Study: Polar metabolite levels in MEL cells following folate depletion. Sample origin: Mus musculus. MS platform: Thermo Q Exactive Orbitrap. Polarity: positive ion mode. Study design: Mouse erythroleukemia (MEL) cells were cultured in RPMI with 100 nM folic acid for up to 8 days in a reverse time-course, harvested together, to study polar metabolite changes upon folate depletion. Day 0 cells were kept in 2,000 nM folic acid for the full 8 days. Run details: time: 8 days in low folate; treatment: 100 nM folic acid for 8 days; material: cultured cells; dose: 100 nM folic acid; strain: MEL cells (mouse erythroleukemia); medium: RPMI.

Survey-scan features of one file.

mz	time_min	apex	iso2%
145.019	18.42	5.7e4	-
296.926	18.58	1.1e5	-
218.949	18.60	7.4e4	-
362.898	18.60	6.9e4	-
89.107	18.70	2.2e5	-
129.139	18.70	1.6e5	-
136.950	18.75	8.8e4	-
250.051	18.76	6.4e4	-
140.971	18.85	5.7e5	-
202.922	18.85	3.0e5	-
180.964	18.85	2.6e5	-
184.920	18.85	7.5e4	-
186.944	18.87	8.9e4	-
226.936	18.87	8.0e4	-
127.087	18.87	7.1e4	-
162.929	18.90	2.2e5	-
166.975	18.90	1.0e5	-
292.908	18.90	9.9e4	-
279.159	18.92	1.4e5	-
125.071	18.92	1.4e5	-
217.104	18.92	1.0e5	-
907.776	18.92	1.0e5	-
290.884	18.92	9.2e4	-
318.919	18.92	8.3e4	-
480.821	18.92	8.3e4	-
518.366	18.92	7.9e4	-
360.923	18.92	6.6e4	-
462.820	18.92	5.9e4	-
484.843	18.94	2.0e5	-
582.338	18.94	1.3e5	-
263.146	18.94	7.5e4	-
316.905	18.94	6.7e4	-
128.914	18.97	4.6e5	-
168.938	18.97	2.9e5	-
374.857	18.97	2.4e5	-
675.339	18.97	2.0e5	-
551.339	18.97	1.2e5	-
378.905	18.97	1.2e5	-
140.068	18.97	1.2e5	-
226.905	18.97	9.7e4	-
356.856	18.97	6.8e4	-
531.815	18.97	9.1e4	-
128.946	18.99	4.9e5	-
91.743	18.99	2.3e5	-
529.357	18.99	1.8e5	-
635.321	18.99	1.3e5	-
250.891	18.99	1.2e5	-
70.753	18.99	1.0e5	-
528.835	18.99	9.8e4	-
456.365	18.99	8.9e4	-
82.088	18.99	6.3e4	-
234.930	19.01	4.7e5	-
128.904	19.01	2.7e5	-
212.033	19.01	2.5e5	-
75.100	19.01	2.5e5	-
550.816	19.01	1.9e5	-
251.944	19.01	1.2e5	-
918.266	19.01	1.2e5	-
358.881	19.01	1.1e5	-
500.329	19.01	9.6e4	-
463.872	19.01	9.2e4	-
360.922	19.01	9.1e4	-
319.895	19.01	8.8e4	-
440.829	19.01	8.6e4	-
275.034	19.01	8.3e4	-
274.790	19.01	7.3e4	-
268.893	19.04	2.6e5	-
616.814	19.04	1.7e5	-
274.890	19.04	1.4e5	-
318.919	19.04	1.3e5	-
352.899	19.04	1.2e5	-
526.831	19.04	1.1e5	-
75.199	19.04	1.0e5	-
709.783	19.06	5.0e5	-
823.294	19.06	4.5e5	-
705.838	19.06	4.4e5	-
413.859	19.06	4.1e5	-
509.850	19.06	4.0e5	-
711.755	19.06	3.2e5	-
675.840	19.06	2.8e5	-
770.812	19.06	2.6e5	-
593.330	19.06	2.2e5	-
803.285	19.06	2.1e5	-
837.727	19.06	2.0e5	-
551.813	19.06	1.6e5	-
611.868	19.06	1.6e5	-
253.924	19.06	1.3e5	-
433.882	19.06	1.1e5	-
316.905	19.06	9.3e4	-
422.871	19.06	6.8e4	-
296.051	19.06	6.6e4	-
414.270	19.07	7.0e4	-
403.885	19.08	7.2e5	-
954.684	19.08	5.5e5	-
398.885	19.08	5.5e5	-
740.784	19.08	5.1e5	-
487.868	19.08	4.9e5	-
527.886	19.08	4.7e5	-
655.832	19.08	4.6e5	-
686.329	19.08	4.1e5	-
